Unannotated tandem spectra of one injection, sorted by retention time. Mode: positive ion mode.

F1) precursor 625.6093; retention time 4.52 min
135.0510: 42
135.0996: 40
136.1033: 34
141.9801: 33
170.1186: 40
190.1252: 50
353.2022: 35
358.0067: 29
371.1487: 33
377.3135: 50
397.3456: 30
398.7991: 45
410.9786: 32
437.3639: 44
448.3889: 34
464.9777: 45
468.0904: 41
478.0260: 38
483.1532: 35
485.0320: 30
489.5005: 36
497.1400: 50
509.1907: 37
511.4840: 36
513.4396: 44
526.2237: 31
530.6713: 52
555.5193: 39
564.0244: 33
564.5540: 56
565.0460: 42
591.5917: 31
610.9780: 37
623.0469: 32
623.5756: 49
625.6147: 100

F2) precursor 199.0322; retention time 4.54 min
49.9299: 35
74.9197: 35
83.0147: 42
107.1229: 38
109.1056: 40
111.1044: 28
120.9981: 100
123.1379: 31
129.1173: 31
134.9932: 19
139.0017: 59
142.0157: 25
145.0202: 25
149.0168: 34
151.0135: 25
151.1505: 28
153.0096: 44
153.0900: 8
156.0099: 41
157.0212: 44
159.0260: 25
159.1984: 8
163.9397: 35
169.0260: 35
175.0511: 56
177.0469: 30
179.9749: 24
185.0031: 28
185.1114: 24

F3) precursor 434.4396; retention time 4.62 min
66.8960: 36
104.1438: 33
132.1476: 39
168.1306: 34
191.1586: 42
205.2007: 33
216.2081: 38
216.2666: 44
223.2121: 42
228.1730: 38
251.2111: 33
269.2314: 35
272.2412: 36
273.2570: 34
275.2282: 54
291.9427: 54
301.2046: 33
301.2737: 34
309.2830: 33
332.9852: 36
335.2920: 49
335.7952: 34
341.3402: 39
346.2525: 56
350.9687: 36
351.0023: 35
356.9943: 43
361.0147: 37
364.1910: 33
365.2630: 35
367.2896: 46
374.4000: 33
379.0361: 52
408.8830: 60
423.4807: 41
434.4413: 100

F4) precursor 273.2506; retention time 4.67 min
109.1451: 71
111.0566: 65
123.1644: 82
127.0920: 71
129.0336: 68
146.1586: 73
147.1783: 89
174.1560: 84
182.9646: 71
187.1453: 77
190.2048: 66
192.9599: 69
201.1125: 65
217.0353: 73
221.1590: 73
222.7396: 89
223.2389: 73
228.0227: 81
234.1773: 66
235.0333: 65
235.7288: 79
240.2257: 84
243.2493: 73
252.0068: 100
252.7314: 74
253.0057: 71
255.2338: 84
256.1154: 66
256.2237: 68
271.1848: 81
273.2486: 73

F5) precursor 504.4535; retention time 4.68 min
79.9139: 6
120.1239: 43
144.1275: 50
164.0264: 6
220.1448: 47
235.2141: 24
275.2381: 62
277.2098: 17
282.2133: 35
301.2702: 13
316.2848: 48
319.3080: 27
321.2922: 36
330.9796: 34
333.1487: 32
341.3586: 50
346.9492: 42
347.8582: 26
368.2363: 49
374.1882: 57
385.9576: 49
398.3818: 46
409.4749: 48
435.4221: 37
442.4446: 41
443.3704: 25
445.4013: 33
453.4568: 30
457.3307: 29
472.4328: 27
476.4388: 14
486.4227: 31
486.4631: 39
487.4417: 58
490.4346: 28
504.4518: 100

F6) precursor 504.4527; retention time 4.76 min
101.9882: 15
136.0382: 6
154.1360: 25
164.9812: 16
168.1357: 19
227.1369: 24
238.9471: 16
265.2032: 17
268.0960: 5
269.2216: 10
279.2384: 13
289.7295: 18
292.9299: 9
304.2592: 14
349.7988: 22
351.0731: 12
374.9279: 19
374.9857: 13
381.2093: 15
382.7070: 11
386.9789: 18
387.0885: 12
391.9835: 21
402.9957: 14
406.8047: 12
409.4950: 15
417.4360: 16
418.2375: 15
430.3158: 9
433.1820: 7
444.9309: 6
455.3620: 22
484.4492: 11
485.2995: 11
486.4315: 13
504.4473: 100

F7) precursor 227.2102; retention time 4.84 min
101.9882: 43
116.0018: 32
119.0073: 27
120.9981: 20
121.9700: 42
130.9262: 29
132.9772: 9
139.0185: 100
141.0731: 39
146.0094: 44
155.0294: 58
160.9840: 29
167.0196: 41
169.1128: 50
178.9563: 27
184.1053: 33
191.9740: 39
193.0479: 30
193.0899: 26
202.0988: 46
214.0273: 10
214.0942: 46
217.9677: 40
218.9503: 27

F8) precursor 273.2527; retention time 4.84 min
183.1633: 42
191.1613: 43
197.0877: 38
199.0050: 35
204.2011: 35
212.2285: 38
213.9981: 38
217.0205: 81
219.0122: 37
219.1772: 36
222.2111: 35
226.2041: 35
235.0371: 62
235.2182: 43
243.8302: 36
244.2268: 100
252.7325: 37
253.0633: 36
253.2090: 45
253.2343: 47
253.7318: 39
254.7284: 36
255.7237: 34
261.7365: 71
262.2487: 40

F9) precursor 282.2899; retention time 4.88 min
118.1209: 22
123.1003: 22
135.1644: 18
157.1581: 19
159.1382: 22
163.1684: 25
164.9761: 24
168.0996: 32
171.1639: 46
184.1806: 89
185.1829: 37
191.2411: 22
193.1535: 24
193.1950: 21
198.1847: 17
201.0786: 26
203.2493: 20
213.2272: 18
234.1499: 19
235.0035: 23
235.2385: 19
237.1658: 23
243.2617: 20
243.7215: 29
244.7381: 30
245.0033: 21
253.7445: 22
256.1823: 20
260.7263: 21
263.8273: 37
270.0256: 20
276.1139: 20
280.2838: 17
282.2900: 100

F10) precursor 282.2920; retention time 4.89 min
93.1065: 14
109.1160: 17
140.0772: 13
143.0518: 15
144.1084: 14
146.1321: 12
147.1107: 14
154.1212: 12
157.1557: 21
165.0860: 11
177.1528: 12
180.9884: 15
181.1651: 16
184.1794: 100
185.1848: 14
193.0760: 14
203.0904: 11
203.1670: 14
208.1509: 19
210.9661: 11
211.2032: 12
212.2179: 20
217.0225: 12
217.1163: 14
224.1231: 18
224.2482: 20
226.0522: 14
226.1899: 14
227.0169: 14
227.2599: 12
236.2073: 11
238.2430: 14
239.2579: 13
241.1212: 13
245.0999: 12
282.2902: 14

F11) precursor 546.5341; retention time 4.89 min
103.0766: 47
132.1453: 32
194.9363: 32
198.9729: 39
228.2001: 38
280.3171: 33
282.1263: 35
291.2663: 39
320.3154: 47
321.3065: 41
327.0910: 60
327.3863: 35
332.2519: 37
332.3094: 35
335.2665: 35
373.2954: 35
384.7580: 54
388.7233: 42
405.9140: 34
412.1618: 39
412.4366: 39
418.4330: 37
427.4180: 53
437.3556: 55
449.4095: 67
454.9670: 39
463.2067: 34
472.6664: 45
476.4301: 38
485.0233: 33
491.0343: 39
491.5020: 39
504.4452: 33
514.3511: 56
526.9774: 40
546.5403: 100

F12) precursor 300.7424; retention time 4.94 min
95.1185: 23
108.1182: 27
125.1227: 23
144.1442: 28
153.1146: 37
180.1779: 30
190.1581: 33
196.8670: 25
207.1126: 25
208.1825: 46
216.1788: 30
221.2064: 36
224.2155: 32
230.2071: 28
231.8741: 27
235.2202: 36
239.9851: 28
244.2251: 26
246.2231: 27
250.1963: 28
252.7314: 46
253.2290: 100
255.2878: 44
256.2874: 26
261.1796: 28
261.7203: 25
261.7622: 38
262.0070: 24
262.2358: 31
263.8241: 23
271.2208: 30
271.7259: 23
286.0314: 33
290.7434: 26

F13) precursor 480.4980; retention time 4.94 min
117.1278: 54
132.1499: 38
135.1320: 49
136.1242: 39
158.1403: 39
169.1645: 40
176.2188: 44
203.2238: 49
209.2091: 38
211.2322: 47
223.2389: 47
252.1932: 39
255.2115: 40
267.2753: 47
291.2426: 45
300.2209: 40
323.2647: 55
324.2389: 38
331.6608: 46
337.3794: 100
338.3810: 50
356.1824: 39
359.0884: 48
360.9353: 41
412.4442: 79
412.5054: 52
413.4426: 62
425.9173: 45
430.4521: 57
435.4221: 39
448.4608: 81
448.5069: 47
449.4593: 46
467.3887: 40
470.4490: 48
478.4556: 84

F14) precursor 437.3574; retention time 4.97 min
119.1290: 48
134.1435: 32
222.1844: 44
223.2181: 39
226.2084: 31
228.1760: 32
233.1884: 34
235.2202: 42
247.1829: 44
251.2553: 32
254.1823: 42
272.7177: 35
273.3195: 55
274.1824: 34
280.9273: 34
285.9742: 33
289.1640: 31
298.2995: 32
301.2599: 36
302.2245: 36
302.9863: 44
306.2903: 31
319.3542: 30
323.2507: 52
324.2389: 36
338.7672: 30
361.0185: 64
365.0005: 36
367.9919: 39
369.0044: 38
383.2173: 52
402.3766: 33
417.9404: 47
421.4106: 36
435.4362: 55
437.3559: 100

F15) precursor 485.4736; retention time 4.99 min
123.9055: 29
168.1254: 26
223.1557: 25
225.1254: 24
237.2547: 25
252.2470: 22
260.2123: 24
282.7552: 28
289.0353: 33
307.1304: 22
319.3578: 29
320.3636: 29
326.2204: 30
329.2509: 25
330.7696: 30
337.3835: 42
338.3834: 27
357.4119: 28
368.9356: 25
384.0984: 22
399.3597: 22
405.3687: 28
412.4433: 100
414.4482: 32
415.1698: 22
424.1978: 31
426.3816: 26
429.0698: 23
430.4583: 43
430.5182: 29
431.4673: 33
448.4745: 42
464.4156: 22
466.4991: 33
481.4222: 25
483.3939: 27

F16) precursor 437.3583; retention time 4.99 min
145.1544: 41
163.1303: 46
166.1465: 56
194.2311: 49
199.8949: 52
204.0901: 43
222.1102: 49
235.2172: 33
243.2213: 31
245.2090: 35
247.1704: 32
251.0976: 39
252.7246: 37
253.9380: 46
255.2147: 53
278.3411: 37
286.2806: 37
286.7321: 40
301.9997: 32
305.0583: 32
305.2387: 41
306.2903: 37
313.9774: 31
315.2555: 60
317.8620: 34
319.3685: 46
320.0127: 40
330.9651: 31
344.1852: 60
361.7299: 66
374.9895: 32
377.0777: 35
390.0037: 41
394.3674: 46
435.3556: 35
437.3555: 100

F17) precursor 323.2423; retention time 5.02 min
129.1060: 22
145.1557: 17
164.1692: 16
196.0050: 18
204.2011: 15
209.1889: 16
210.1458: 16
226.2139: 33
226.9599: 19
231.2320: 19
234.9852: 19
235.2050: 34
244.2230: 24
244.7257: 38
245.2246: 16
252.7298: 100
253.2343: 29
256.2046: 18
257.1070: 16
259.2098: 15
260.7680: 16
261.7399: 30
262.2372: 21
262.7163: 16
262.7386: 19
270.7436: 30
272.2905: 19
278.2581: 17
279.6943: 17
287.2142: 16
300.0347: 19
301.2212: 30
301.7157: 17
309.2060: 16
314.2384: 18
314.7326: 20

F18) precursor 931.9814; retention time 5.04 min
131.1199: 26
233.2036: 24
412.4416: 39
413.4452: 25
430.4614: 67
431.4521: 23
432.4946: 25
448.4746: 31
449.4776: 42
466.4919: 100
467.4904: 32
488.4794: 26
523.4739: 24
634.5067: 19
654.4816: 17
655.5717: 20
701.8679: 23
719.6074: 16
727.4619: 21
735.9583: 41
746.9882: 19
747.8806: 27
751.1339: 16
774.0049: 20
797.6911: 24
799.9414: 18
807.1920: 19
813.7427: 27
819.3737: 17
819.9550: 24
826.1337: 20
833.6396: 22
838.4512: 16
852.7653: 37
881.4083: 18
929.5547: 25

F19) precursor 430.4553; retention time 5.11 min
123.1622: 42
131.1313: 46
133.1356: 41
133.1517: 52
158.1404: 47
160.0963: 49
185.2034: 49
187.2173: 42
199.2287: 57
209.2091: 80
209.2282: 62
212.2135: 52
215.2578: 46
227.2329: 51
227.2593: 45
241.2850: 100
244.2188: 40
250.2341: 39
250.2698: 73
263.2748: 44
263.3297: 41
280.7205: 45
290.2379: 44
294.3420: 42
304.3044: 48
305.6949: 51
305.7227: 42
318.9560: 52
322.6781: 42
337.3885: 99
338.3880: 43
352.9554: 48
369.0197: 42
375.7956: 47
399.9765: 41
430.4557: 81

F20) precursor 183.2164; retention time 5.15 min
98.0015: 28
100.9136: 4
101.9922: 9
102.9917: 31
115.0518: 38
116.0103: 32
117.0352: 26
122.9988: 30
123.0849: 28
125.1027: 8
127.0129: 100
149.0217: 35
156.0397: 31
170.1420: 26

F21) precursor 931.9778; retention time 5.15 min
179.1400: 3
186.1419: 3
278.2846: 4
318.1531: 4
337.3812: 4
339.7974: 5
412.4400: 23
412.5013: 5
413.4348: 15
424.0789: 4
430.4559: 39
430.5223: 5
431.4565: 13
432.4449: 4
432.4720: 4
435.3639: 4
446.5194: 4
448.4726: 38
449.4752: 21
466.4896: 100
467.4906: 17
468.4964: 3
468.5261: 5
469.5040: 4
489.4785: 3
602.9748: 4
654.4917: 4
784.1666: 4
808.7649: 5
816.0951: 3
820.1716: 4
870.0634: 3
881.1838: 4
900.7784: 4
930.3923: 3
931.9730: 5

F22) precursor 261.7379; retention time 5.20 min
107.1240: 100
114.0310: 68
132.0446: 49
136.9778: 45
145.1544: 49
150.1367: 50
162.9955: 49
169.1516: 56
171.1381: 52
208.1452: 49
211.2003: 47
213.2039: 61
231.2273: 49
241.1119: 43
251.1827: 50
252.7321: 100
254.0902: 43
255.1447: 45

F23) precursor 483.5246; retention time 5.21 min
133.1501: 5
135.1621: 6
157.1599: 7
158.1394: 20
159.1754: 6
167.1512: 5
173.2023: 5
183.1855: 6
185.1652: 5
198.1830: 8
199.2216: 11
200.2271: 7
209.2126: 11
210.2117: 6
211.2289: 12
213.2437: 14
214.2428: 8
225.2444: 6
227.2248: 9
227.2612: 6
228.2317: 6
243.2647: 6
295.3142: 7
295.3537: 6
302.2881: 6
319.3592: 30
320.3620: 6
337.3785: 65
338.3798: 20
339.3864: 7
370.3680: 6
412.4388: 100
413.4449: 33
414.4463: 6
430.4576: 14
431.4622: 5

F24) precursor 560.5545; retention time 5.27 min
104.1443: 50
106.1199: 35
137.1083: 21
250.2719: 23
252.2565: 19
259.1313: 15
275.2319: 24
277.2814: 23
287.2277: 22
297.1455: 21
309.0198: 15
318.9702: 20
330.2521: 14
331.9944: 27
347.0308: 20
356.0773: 35
359.2242: 27
379.3190: 29
408.0060: 16
415.9610: 18
429.1522: 24
433.4762: 18
440.3621: 22
442.0805: 21
446.2629: 22
461.1954: 28
464.4713: 15
482.5671: 30
503.4041: 17
516.5468: 16
529.5210: 18
533.0170: 32
537.1471: 14
540.5108: 18
546.5574: 19
560.5525: 100

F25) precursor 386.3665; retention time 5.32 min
121.1514: 47
127.0269: 36
129.0223: 28
135.1042: 25
135.1347: 31
137.1129: 25
150.1391: 33
154.9996: 30
163.9423: 28
171.0649: 27
172.1679: 33
178.1504: 40
180.0844: 29
191.1778: 36
193.9510: 25
196.9508: 29
201.1538: 80
202.1526: 48
217.1750: 25
219.1734: 100
222.1577: 26
225.1792: 29
237.1808: 54
238.1877: 28
240.1578: 26
278.2248: 28
293.3218: 32
302.9724: 40
303.3190: 40
315.9769: 27
321.2387: 33
327.1486: 30
337.1132: 25
337.2484: 25
359.2129: 36
384.3637: 30

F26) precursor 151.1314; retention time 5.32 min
87.0562: 40
98.0317: 34
105.0706: 29
106.1076: 24
107.1126: 31
111.0478: 16
116.9766: 100
126.0954: 34
128.0677: 23
129.0155: 23
134.9930: 64
135.1551: 18
138.0305: 28

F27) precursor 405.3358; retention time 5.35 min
114.0952: 30
133.1471: 34
135.1343: 34
146.1442: 30
174.1323: 30
177.0415: 32
178.1839: 32
205.2014: 59
224.1439: 28
237.1842: 28
273.2011: 31
278.2281: 28
278.8427: 30
284.2030: 32
301.1942: 28
305.7819: 32
306.2554: 38
306.7531: 39
309.2514: 32
315.1812: 30
315.2661: 29
327.0334: 34
327.1486: 31
345.3309: 28
349.3224: 32
350.1718: 100
368.1823: 73
368.2103: 30
384.0477: 27
388.4055: 36
392.2081: 37
403.3993: 27

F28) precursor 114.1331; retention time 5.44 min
114.1377: 100

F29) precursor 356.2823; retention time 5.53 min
111.0562: 18
130.1326: 17
131.0486: 45
133.1563: 17
135.0973: 17
156.0944: 82
159.0522: 25
160.1315: 23
160.1786: 17
175.2083: 17
176.2135: 19
185.1520: 19
191.0931: 30
191.1136: 18
194.1643: 63
199.1133: 18
205.1778: 22
210.1169: 18
213.2449: 17
219.1035: 20
225.2180: 17
233.1215: 33
266.2200: 19
275.1390: 29
275.2271: 100
275.7268: 33
276.2330: 17
293.1640: 27
297.2381: 18
299.0923: 20
321.1720: 19
326.2563: 22
331.2803: 27
331.3428: 23
354.4101: 21
356.2786: 17

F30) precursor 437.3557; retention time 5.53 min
108.0023: 30
125.0604: 27
136.9848: 34
145.1568: 44
147.1566: 32
156.0895: 34
160.1895: 43
171.0597: 38
200.2271: 39
207.1785: 31
213.1923: 37
213.2214: 28
219.0947: 48
224.1827: 37
240.1239: 30
241.2417: 43
250.2345: 29
255.2433: 32
260.1191: 32
262.0489: 31
265.1109: 34
265.2129: 31
265.7253: 41
271.1847: 29
276.0577: 34
303.2393: 39
325.0135: 28
343.1630: 40
345.1023: 33
363.1180: 34
364.1833: 31
371.0529: 34
376.3475: 28
410.1276: 33
411.2127: 28
437.3569: 100

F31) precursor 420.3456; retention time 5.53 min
97.0697: 86
110.1435: 66
130.1414: 61
154.1533: 58
160.0509: 70
169.1852: 54
173.1461: 78
189.1959: 54
203.2465: 57
252.2248: 69
254.2108: 69
259.0704: 77
263.2198: 58
267.2135: 59
282.0828: 62
302.7092: 73
305.2669: 72
308.7091: 55
316.0370: 59
321.0996: 59
324.2496: 70
337.2338: 72
345.2162: 57
350.3239: 54
351.2633: 58
353.1834: 62
362.2865: 72
366.1701: 100
378.3775: 54
384.1530: 72
384.1946: 91
392.1490: 64
398.1752: 55
405.2525: 70
406.1449: 65
417.0537: 54

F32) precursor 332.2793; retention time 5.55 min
108.1264: 38
119.1290: 43
125.0359: 50
136.9805: 41
141.0353: 80
155.0542: 41
171.1508: 38
176.1739: 39
181.0232: 39
187.0963: 36
187.2189: 40
194.1839: 42
205.0952: 65
205.1636: 36
211.0413: 47
214.0535: 44
221.2300: 38
223.1289: 37
224.9791: 39
235.1225: 43
251.1165: 44
252.1521: 38
260.0838: 41
270.1695: 37
274.2582: 38
275.0070: 42
276.2231: 50
277.0110: 100
282.0828: 40
283.3044: 43
289.3027: 41
291.7761: 38
303.1353: 56
317.1026: 65
317.3334: 38
330.3932: 50

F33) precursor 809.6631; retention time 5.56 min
119.1311: 26
163.1201: 25
195.1365: 18
252.1521: 23
261.1281: 18
285.3450: 18
305.3817: 24
332.1684: 17
337.3618: 18
347.3015: 17
350.1723: 73
351.1850: 19
352.1891: 19
368.1840: 100
370.1907: 17
384.1842: 18
385.3165: 20
437.3570: 18
454.9288: 19
489.4653: 19
512.2819: 73
513.2878: 33
530.3048: 40
579.3632: 18
597.6832: 25
611.5035: 36
612.4795: 18
630.5419: 19
641.4044: 19
647.5510: 18
669.5177: 18
675.5417: 17
680.3097: 18
717.7557: 19
791.6534: 24
809.6605: 33

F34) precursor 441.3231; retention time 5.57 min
133.1126: 41
141.0991: 37
155.1682: 39
157.0658: 42
223.2330: 35
229.1482: 45
235.1408: 39
259.1602: 35
273.9880: 44
274.2220: 40
275.2282: 40
293.6935: 35
316.1644: 35
318.2276: 45
321.9490: 38
325.2863: 36
326.1988: 43
348.2815: 35
351.3939: 35
353.0338: 38
356.2876: 37
356.7950: 42
365.0195: 41
376.2626: 42
376.7569: 35
379.0089: 36
381.0072: 35
384.3208: 43
384.3832: 42
388.1348: 35
420.0999: 38
424.1745: 88
433.2815: 39
438.3730: 100
439.3637: 48
439.5228: 82

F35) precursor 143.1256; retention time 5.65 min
88.9871: 45
96.0604: 45
103.9981: 25
104.0448: 33
107.0076: 53
108.0655: 34
117.0697: 34
118.0711: 20
121.0419: 23
122.0109: 100
122.0909: 12
124.0507: 9
132.0119: 32
133.0552: 35
133.0920: 28
134.9909: 46
138.0772: 38
141.1251: 53

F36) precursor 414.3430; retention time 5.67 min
119.1282: 46
133.1116: 36
156.0944: 20
176.7874: 19
190.1471: 24
212.1258: 18
219.1300: 19
227.1321: 33
228.1429: 50
233.2857: 19
254.1505: 20
261.1410: 18
263.1564: 74
263.2392: 24
264.1630: 35
275.7303: 18
276.2312: 19
279.1419: 30
285.3551: 23
323.1140: 100
324.7695: 22
327.1630: 24
332.0777: 18
333.2813: 67
333.7812: 52
338.1117: 19
341.1257: 28
350.1707: 32
356.2237: 20
356.2825: 33
357.7883: 19
365.2858: 19
366.1744: 33
367.1866: 30
384.1930: 34
405.3389: 38

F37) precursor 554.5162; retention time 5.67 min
96.1151: 72
108.1203: 64
109.1389: 80
123.1622: 66
125.0938: 61
133.1500: 71
149.1651: 66
189.0864: 100
189.2260: 75
213.0586: 72
225.0627: 74
237.1872: 90
241.1954: 59
255.9657: 79
263.2295: 72
265.2388: 57
271.2563: 56
279.1453: 56
283.2202: 62
309.1044: 57
326.2923: 56
331.4070: 79
333.1959: 62
357.2802: 82
363.7542: 64
392.0071: 64
399.2284: 89
401.1437: 67
409.3661: 69
414.3509: 85
420.0774: 56
447.0327: 57
466.3779: 59
467.6598: 75
495.4594: 61
501.9536: 71

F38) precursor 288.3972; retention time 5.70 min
47.0691: 22
106.1226: 100
109.1431: 29
113.1002: 24
125.9948: 8
130.9672: 29
134.9886: 24
143.1398: 18
147.0503: 26
155.9776: 34
159.1758: 36
166.1337: 9
168.1460: 28
173.1016: 26
175.1714: 20
178.9642: 22
183.1370: 30
184.1917: 26
185.1872: 7
193.1673: 24
197.1687: 16
205.1921: 27
219.1713: 26
227.2869: 27
228.0047: 17
237.1811: 18
237.8437: 8
239.9203: 20
243.2430: 26
249.2840: 33

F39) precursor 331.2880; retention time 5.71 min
103.0766: 34
124.0585: 35
126.0886: 31
131.1290: 29
136.9858: 56
139.1318: 32
146.0383: 30
146.1610: 34
151.1334: 34
157.1581: 37
158.1779: 34
174.1927: 38
177.0309: 40
182.1900: 33
195.0134: 38
211.0523: 37
212.0487: 32
212.2082: 35
221.1619: 31
223.1735: 32
232.0924: 30
234.1773: 44
239.0500: 64
239.2179: 37
243.1096: 30
250.1132: 33
254.9730: 42
261.2150: 31
281.0762: 63
287.2243: 31
293.2331: 35
299.0958: 82
317.1102: 100
318.1135: 29
329.3340: 35
331.2911: 32

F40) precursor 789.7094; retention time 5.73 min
115.0839: 17
135.1042: 18
145.1017: 16
163.1200: 63
171.0857: 17
225.1762: 19
250.2687: 18
279.2183: 15
285.3481: 54
286.3572: 33
293.1684: 19
302.3110: 16
303.3657: 100
303.7698: 20
304.3356: 19
325.2369: 30
362.3737: 17
406.2830: 25
438.3820: 22
461.4220: 15
480.4705: 19
501.4142: 20
535.2895: 18
535.4553: 16
555.2237: 19
562.8809: 15
563.0179: 22
566.4662: 27
592.2405: 15
609.5814: 17
611.6719: 17
616.9662: 17
623.8172: 17
654.7463: 22
665.9943: 22
786.0237: 17

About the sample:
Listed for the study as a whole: Acropora, Porites
Instrument: maXis
Preparation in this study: Tissue discs extracted in 70% methanol/30% water; Bruker maXis qTOF, water-acetonitrile gradient with 0.1% formic acid, 0.5 ml/min, positive mode data-dependent MS/MS.
Sample: material: coral or algae tissue disc; setting: Vostok island; extract: 70% methanol; method: maXis qTOF positive mode; transect sample: A
Project: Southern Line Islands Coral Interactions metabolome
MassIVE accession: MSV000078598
